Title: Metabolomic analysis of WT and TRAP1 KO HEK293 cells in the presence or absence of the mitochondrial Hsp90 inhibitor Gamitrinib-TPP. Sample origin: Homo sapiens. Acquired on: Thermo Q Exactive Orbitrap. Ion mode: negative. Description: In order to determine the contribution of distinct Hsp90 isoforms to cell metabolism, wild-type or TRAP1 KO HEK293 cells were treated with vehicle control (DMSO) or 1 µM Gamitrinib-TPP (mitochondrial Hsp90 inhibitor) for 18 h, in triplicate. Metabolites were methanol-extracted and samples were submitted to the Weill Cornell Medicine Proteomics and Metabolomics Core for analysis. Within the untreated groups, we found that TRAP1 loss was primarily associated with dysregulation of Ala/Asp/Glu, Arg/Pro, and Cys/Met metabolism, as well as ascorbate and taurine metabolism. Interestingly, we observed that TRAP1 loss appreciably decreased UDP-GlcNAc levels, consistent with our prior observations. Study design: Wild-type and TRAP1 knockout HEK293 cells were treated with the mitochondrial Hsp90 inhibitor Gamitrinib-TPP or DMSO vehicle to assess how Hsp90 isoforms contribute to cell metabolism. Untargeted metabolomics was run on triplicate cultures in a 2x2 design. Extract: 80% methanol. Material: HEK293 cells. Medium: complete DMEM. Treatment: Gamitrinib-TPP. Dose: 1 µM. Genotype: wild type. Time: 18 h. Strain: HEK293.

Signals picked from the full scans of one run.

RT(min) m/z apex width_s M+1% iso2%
9.09 179.056 1.2e6 23 - -
9.09 112.986 7.7e5 28 - -
9.09 228.049 4.6e5 18 9 -
9.12 146.046 1.9e7 15 6 1
9.12 215.033 1.9e6 23 7 34
9.12 326.110 8.8e5 11 12 3
9.14 116.035 8.5e5 22 4 -
9.14 242.052 4.1e5 19 - -
9.18 180.067 9.3e6 16 - -
9.18 262.070 9.2e5 18 12 -
9.18 157.037 7.1e5 8 - -
9.22 127.015 8.7e5 67 - -
9.24 155.002 2.7e6 87 - -
9.24 127.001 7.5e5 76 - -
9.31 157.037 1.0e6 13 5 -
9.37 112.986 7.0e5 8 - -
9.46 127.015 8.3e5 16 - -
9.48 89.025 4.6e6 7 - -
9.48 192.034 3.7e5 19 - -
9.50 181.072 4.4e6 17 7 1
9.50 217.049 9.7e5 19 7 31
9.53 166.994 1.1e6 16 - -
9.55 238.093 6.4e5 28 9 -
9.55 232.979 6.3e5 37 - -
9.57 172.958 3.0e6 37 - -
9.57 208.935 5.8e5 34 - -
9.72 127.015 8.5e5 17 - -
9.75 112.986 7.3e5 12 - -
9.75 187.098 3.3e5 32 10 -
9.79 223.020 9.4e5 43 - -
9.79 305.023 4.9e5 38 9 -
9.81 89.025 7.6e6 8 - -
9.83 131.035 7.4e5 12 - -
9.83 164.039 5.0e5 13 - -
9.88 161.046 2.3e6 12 - -
9.88 114.020 5.9e5 47 - -
9.90 89.024 8.7e6 8 - -
9.90 149.046 7.6e5 37 - -
9.90 105.019 4.8e5 15 - -
9.92 321.080 3.6e5 23 - -
9.98 119.035 6.4e6 152 5 -
9.98 359.120 5.3e5 25 10 -
9.98 225.062 3.8e5 39 - -
10.00 127.015 8.8e5 14 - -
10.00 212.024 5.1e5 12 - -
10.02 131.035 9.5e5 11 - -
10.02 294.069 4.3e5 13 8 -
10.04 88.040 2.9e6 6 - -
10.04 143.108 6.9e5 47 - -
10.04 85.030 3.8e5 30 - -
10.06 89.024 9.6e6 15 - -
10.06 242.052 1.9e6 41 7 -
10.06 310.115 1.3e6 12 11 -
10.08 179.056 1.8e7 38 7 -
10.08 113.025 3.1e6 38 6 -
10.08 161.046 2.7e6 24 8 -
10.08 212.065 1.9e6 18 7 -
10.08 130.051 1.5e6 16 6 -
10.08 71.014 1.3e6 38 4 -
10.08 115.040 7.8e5 87 - -
10.08 97.041 6.7e5 170 6 -
10.10 89.024 9.1e6 14 - -
10.10 101.024 2.5e6 36 5 -
10.10 143.035 2.1e6 38 7 -
10.10 283.029 5.2e5 87 7 -
10.10 87.020 4.4e5 121 - -
10.12 310.126 3.9e6 16 11 2
10.12 283.114 2.1e6 14 8 -
10.12 131.035 9.9e5 8 7 -
10.12 74.025 4.9e5 6 - -
10.12 436.165 4.1e5 11 16 -
10.14 88.040 4.7e6 4 - -
10.14 72.009 4.7e5 6 - -
10.16 135.030 9.2e6 14 4 -
10.16 130.062 7.8e6 16 5 1
10.16 367.105 5.1e6 16 14 3
10.16 239.077 3.3e6 38 9 2
10.16 366.109 1.4e6 16 - -
10.16 315.094 4.4e5 11 11 -
10.16 316.117 3.5e5 14 - -
10.18 87.009 1.6e6 72 - -
10.18 115.040 7.9e5 8 - -
10.18 112.986 7.5e5 24 - -
10.18 287.052 3.9e5 16 - -
10.20 88.040 5.6e6 8 1 -
10.20 127.051 5.7e5 8 7 -
10.22 131.035 9.3e5 12 - -
10.22 118.046 3.7e5 10 - -
10.24 298.114 3.3e7 16 11 2
10.24 271.103 1.7e6 12 9 -
10.24 306.100 3.8e5 11 10 -
10.26 118.055 4.1e5 16 10 91
10.26 307.114 3.4e5 12 - -
10.28 74.025 1.4e6 16 2 -
10.28 127.015 9.0e5 29 - -
10.30 118.051 5.9e7 17 0 1
10.30 88.040 5.4e6 11 - -
10.30 119.054 2.6e6 17 1 -
10.30 334.126 1.8e6 12 12 3
10.30 72.009 9.2e5 14 - -
